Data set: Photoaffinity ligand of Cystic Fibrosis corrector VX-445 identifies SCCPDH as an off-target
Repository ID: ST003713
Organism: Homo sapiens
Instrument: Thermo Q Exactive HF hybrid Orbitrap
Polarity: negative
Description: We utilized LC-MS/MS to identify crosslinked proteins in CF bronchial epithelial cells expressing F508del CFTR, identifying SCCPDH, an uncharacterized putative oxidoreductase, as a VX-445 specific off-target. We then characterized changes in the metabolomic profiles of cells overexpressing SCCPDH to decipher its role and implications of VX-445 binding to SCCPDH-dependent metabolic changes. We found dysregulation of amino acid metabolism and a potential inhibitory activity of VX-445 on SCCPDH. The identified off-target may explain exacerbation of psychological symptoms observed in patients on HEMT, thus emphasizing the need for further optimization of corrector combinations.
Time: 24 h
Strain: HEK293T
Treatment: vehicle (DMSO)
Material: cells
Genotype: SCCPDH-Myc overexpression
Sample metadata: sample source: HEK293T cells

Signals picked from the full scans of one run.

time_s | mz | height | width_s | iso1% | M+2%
496 | 78.959 | 1.5e5 | 2 | - | -
496 | 187.941 | 8.0e4 | 16 | - | -
496 | 449.007 | 2.7e4 | 12 | - | -
496 | 474.059 | 5.5e4 | 6 | - | -
496 | 306.060 | 3.8e4 | 7 | - | -
496 | 306.174 | 3.5e4 | 7 | - | -
496 | 636.147 | 3.4e4 | 7 | - | -
496 | 129.038 | 2.9e4 | 10 | - | -
496 | 942.229 | 2.5e4 | 3 | - | -
497 | 341.004 | 3.4e4 | 13 | - | -
497 | 299.016 | 3.0e4 | 12 | - | -
497 | 203.067 | 2.7e5 | 1 | - | -
497 | 272.089 | 2.8e5 | 7 | - | -
497 | 225.055 | 5.8e4 | 2 | - | -
497 | 254.078 | 3.9e4 | 6 | - | -
497 | 480.095 | 3.5e4 | 7 | - | -
497 | 309.084 | 3.3e4 | 6 | - | -
497 | 367.004 | 3.1e4 | 13 | - | -
497 | 406.002 | 2.5e5 | 5 | 14 | 7
497 | 76.521 | 7.9e4 | 7 | - | -
497 | 447.005 | 6.3e4 | 4 | - | -
498 | 138.984 | 2.3e5 | 3 | - | -
498 | 180.059 | 2.2e5 | 2 | - | -
498 | 635.144 | 1.4e5 | 7 | - | -
498 | 288.066 | 7.5e4 | 7 | - | -
498 | 476.075 | 7.0e4 | 4 | - | -
498 | 399.010 | 3.2e4 | 12 | - | -
498 | 307.075 | 1.9e5 | 7 | - | -
498 | 76.521 | 1.5e5 | 7 | - | -
498 | 404.054 | 8.3e4 | 8 | - | -
498 | 94.995 | 5.4e4 | 18 | - | -
498 | 381.019 | 2.7e4 | 10 | - | -
498 | 226.995 | 2.6e4 | 19 | - | -
498 | 166.974 | 1.1e5 | 5 | - | -
498 | 168.981 | 9.1e4 | 5 | - | -
498 | 321.066 | 5.3e4 | 5 | - | -
498 | 349.013 | 3.9e4 | 5 | - | -
498 | 220.988 | 3.7e4 | 14 | - | -
498 | 111.008 | 3.3e4 | 7 | - | -
498 | 311.000 | 2.8e4 | 4 | - | -
498 | 431.016 | 2.5e4 | 9 | - | -
499 | 278.981 | 1.3e5 | 4 | - | -
499 | 168.990 | 7.9e4 | 2 | - | -
499 | 666.074 | 6.8e4 | 4 | 49 | -
499 | 101.024 | 4.6e4 | 6 | - | -
499 | 285.001 | 4.2e4 | 14 | - | -
499 | 117.019 | 2.9e4 | 5 | - | -
499 | 343.006 | 2.6e4 | 2 | - | -
499 | 689.064 | 2.5e4 | 3 | - | -
499 | 112.985 | 2.6e5 | 2 | - | -
499 | 96.970 | 2.2e5 | 2 | - | -
499 | 185.006 | 3.2e4 | 11 | - | -
499 | 657.126 | 2.9e4 | 4 | - | -
499 | 100.933 | 1.8e5 | 8 | - | -
499 | 87.009 | 1.4e5 | 5 | - | -
499 | 351.070 | 1.2e5 | 4 | - | -
499 | 302.052 | 1.1e5 | 6 | - | -
499 | 374.114 | 1.0e5 | 4 | - | -
499 | 118.050 | 8.6e4 | 8 | - | -
499 | 277.973 | 4.3e4 | 5 | - | -
499 | 211.006 | 3.9e4 | 6 | - | -
499 | 273.092 | 3.3e4 | 6 | - | -
499 | 291.049 | 3.3e4 | 4 | - | -
499 | 228.996 | 3.2e4 | 5 | - | -
499 | 333.018 | 2.7e4 | 2 | - | -
499 | 413.026 | 2.6e4 | 6 | - | -
499 | 168.990 | 1.1e5 | 3 | - | -
499 | 115.003 | 9.4e4 | 7 | - | -
499 | 92.996 | 8.0e4 | 14 | - | -
499 | 167.997 | 8.0e4 | 4 | - | -
499 | 700.158 | 7.2e4 | 3 | 27 | -
499 | 235.003 | 5.4e4 | 12 | - | -
499 | 361.997 | 4.6e4 | 4 | - | -
499 | 99.009 | 3.7e4 | 5 | - | -
499 | 201.001 | 3.2e4 | 9 | - | -
499 | 131.045 | 3.1e4 | 9 | - | -
499 | 128.996 | 3.0e4 | 5 | - | -
499 | 101.933 | 2.9e4 | 9 | - | -
499 | 217.013 | 2.7e4 | 12 | - | -
499 | 339.008 | 2.7e4 | 11 | - | -
499 | 240.051 | 2.4e4 | 4 | - | -
500 | 306.069 | 1.0e5 | 1 | - | -
500 | 141.019 | 4.3e4 | 5 | - | -
500 | 675.123 | 3.1e4 | 2 | - | -
500 | 348.061 | 2.7e4 | 3 | - | -
500 | 358.988 | 2.7e4 | 5 | - | -
500 | 691.063 | 2.6e4 | 2 | - | -
500 | 417.001 | 2.5e4 | 4 | - | -
500 | 175.072 | 1.1e5 | 4 | - | -
500 | 273.979 | 5.3e4 | 5 | - | -
500 | 267.010 | 4.4e4 | 13 | - | -
500 | 261.003 | 4.0e4 | 8 | - | -
500 | 396.046 | 3.7e4 | 4 | - | -
500 | 308.998 | 2.7e4 | 17 | - | -
500 | 384.994 | 2.7e4 | 4 | - | -
500 | 390.029 | 2.6e4 | 5 | - | -
500 | 303.055 | 2.4e4 | 4 | - | -
500 | 653.141 | 1.4e5 | 4 | 23 | -
500 | 249.055 | 1.2e5 | 4 | - | -
500 | 367.105 | 8.7e4 | 5 | - | -
500 | 308.099 | 7.1e4 | 5 | - | -
500 | 412.031 | 4.1e4 | 3 | - | -
500 | 110.984 | 3.8e4 | 4 | - | -
500 | 159.077 | 3.5e4 | 4 | - | -
500 | 390.871 | 3.3e4 | 6 | - | -
500 | 249.019 | 2.8e4 | 10 | - | -
500 | 383.015 | 2.7e4 | 7 | - | -
500 | 227.068 | 2.5e4 | 3 | - | -
500 | 418.183 | 2.4e5 | 4 | 25 | -
500 | 277.033 | 1.2e5 | 4 | - | -
500 | 153.000 | 8.5e4 | 8 | - | -
500 | 125.024 | 8.1e4 | 5 | - | -
500 | 359.996 | 7.0e4 | 4 | - | -
500 | 247.093 | 6.0e4 | 3 | - | -
500 | 252.994 | 5.4e4 | 11 | - | -
500 | 344.032 | 3.4e4 | 4 | - | -
500 | 331.023 | 3.3e4 | 10 | - | -
500 | 173.926 | 3.0e4 | 4 | - | -
500 | 128.996 | 2.9e4 | 6 | - | -
500 | 449.105 | 2.8e4 | 2 | - | -
500 | 426.036 | 2.7e4 | 3 | - | -
501 | 102.056 | 1.2e5 | 4 | - | -
501 | 526.120 | 1.2e5 | 3 | 21 | -
501 | 185.056 | 1.1e5 | 3 | - | -
501 | 572.258 | 1.1e5 | 4 | 27 | -
501 | 347.053 | 4.1e4 | 4 | - | -
501 | 120.993 | 3.2e4 | 6 | - | -
501 | 536.096 | 3.0e4 | 3 | - | -
501 | 445.981 | 2.9e4 | 4 | - | -
501 | 481.013 | 2.8e4 | 2 | - | -
501 | 433.012 | 2.5e4 | 6 | - | -
501 | 229.083 | 1.3e5 | 3 | 13 | -
501 | 114.055 | 1.2e5 | 4 | - | -
501 | 424.032 | 7.6e4 | 4 | - | -
501 | 145.061 | 7.5e4 | 7 | - | -
501 | 118.926 | 3.5e4 | 5 | - | -
501 | 188.981 | 3.1e4 | 7 | - | -
501 | 319.984 | 2.6e4 | 5 | - | -
501 | 414.044 | 7.9e4 | 4 | - | -
501 | 99.926 | 5.0e4 | 10 | - | -
502 | 293.082 | 1.5e5 | 3 | - | -
502 | 193.035 | 7.7e4 | 5 | - | -
502 | 114.933 | 5.5e4 | 6 | - | -
502 | 146.923 | 2.9e4 | 16 | - | -
502 | 409.067 | 2.8e4 | 5 | - | -
502 | 366.109 | 2.7e4 | 5 | - | -
502 | 117.928 | 1.1e5 | 6 | - | -
502 | 242.052 | 9.5e4 | 6 | - | -
502 | 201.135 | 3.3e4 | 6 | - | -
502 | 195.051 | 1.1e5 | 6 | - | -
502 | 174.956 | 1.4e5 | 28 | - | -
502 | 190.928 | 6.7e4 | 17 | - | -
502 | 216.099 | 6.6e4 | 3 | - | -
503 | 233.078 | 1.9e5 | 3 | 11 | -
503 | 135.029 | 1.4e5 | 9 | - | -
503 | 115.003 | 9.6e4 | 9 | - | -
503 | 134.864 | 3.4e4 | 12 | - | -
503 | 100.933 | 1.3e5 | 1 | - | -
504 | 191.019 | 1.4e5 | 2 | - | -
504 | 132.867 | 5.6e4 | 14 | - | -
504 | 144.991 | 2.5e4 | 12 | - | -
504 | 387.115 | 3.6e4 | 9 | 16 | -
505 | 128.035 | 1.8e5 | 2 | - | -
505 | 100.933 | 1.2e5 | 2 | - | -
506 | 179.056 | 2.5e5 | 2 | - | -
506 | 88.040 | 1.4e5 | 8 | - | -
506 | 100.933 | 1.2e5 | 6 | - | -
507 | 236.023 | 1.0e5 | 6 | 9 | 6
508 | 135.029 | 6.9e4 | 4 | - | -
508 | 115.920 | 4.5e4 | 11 | - | -
509 | 122.985 | 3.1e4 | 10 | - | -
510 | 91.030 | 2.5e4 | 6 | - | -
511 | 116.928 | 2.1e5 | 4 | - | -
511 | 191.019 | 1.9e5 | 7 | - | -
511 | 211.006 | 2.6e4 | 2 | - | -
512 | 196.895 | 2.2e5 | 1 | - | -
512 | 497.972 | 2.5e4 | 3 | - | -
512 | 421.006 | 5.5e4 | 4 | - | -
512 | 378.013 | 4.9e4 | 6 | - | -
513 | 693.927 | 3.2e4 | 10 | - | -
513 | 595.950 | 2.8e4 | 6 | - | -
513 | 158.925 | 1.3e5 | 2 | - | -
513 | 475.990 | 1.1e5 | 8 | - | -
513 | 791.905 | 3.0e4 | 6 | - | -
514 | 573.967 | 1.0e5 | 8 | - | -
514 | 106.041 | 7.8e4 | 1 | - | -
514 | 158.925 | 2.1e5 | 1 | - | -
514 | 280.036 | 1.0e5 | 8 | - | -
514 | 268.983 | 3.2e4 | 6 | - | -
515 | 444.820 | 3.5e4 | 12 | - | -
515 | 769.922 | 3.7e4 | 7 | - | -
515 | 867.900 | 2.6e4 | 3 | - | -
515 | 542.797 | 2.5e4 | 9 | - | -
515 | 684.833 | 2.4e4 | 5 | - | -
515 | 488.878 | 1.7e5 | 6 | - | -
515 | 586.855 | 7.6e4 | 6 | - | -
515 | 671.945 | 5.2e4 | 8 | - | -
515 | 294.928 | 3.2e4 | 7 | - | -
516 | 133.014 | 2.5e5 | 2 | - | -
516 | 128.035 | 2.1e5 | 3 | - | -
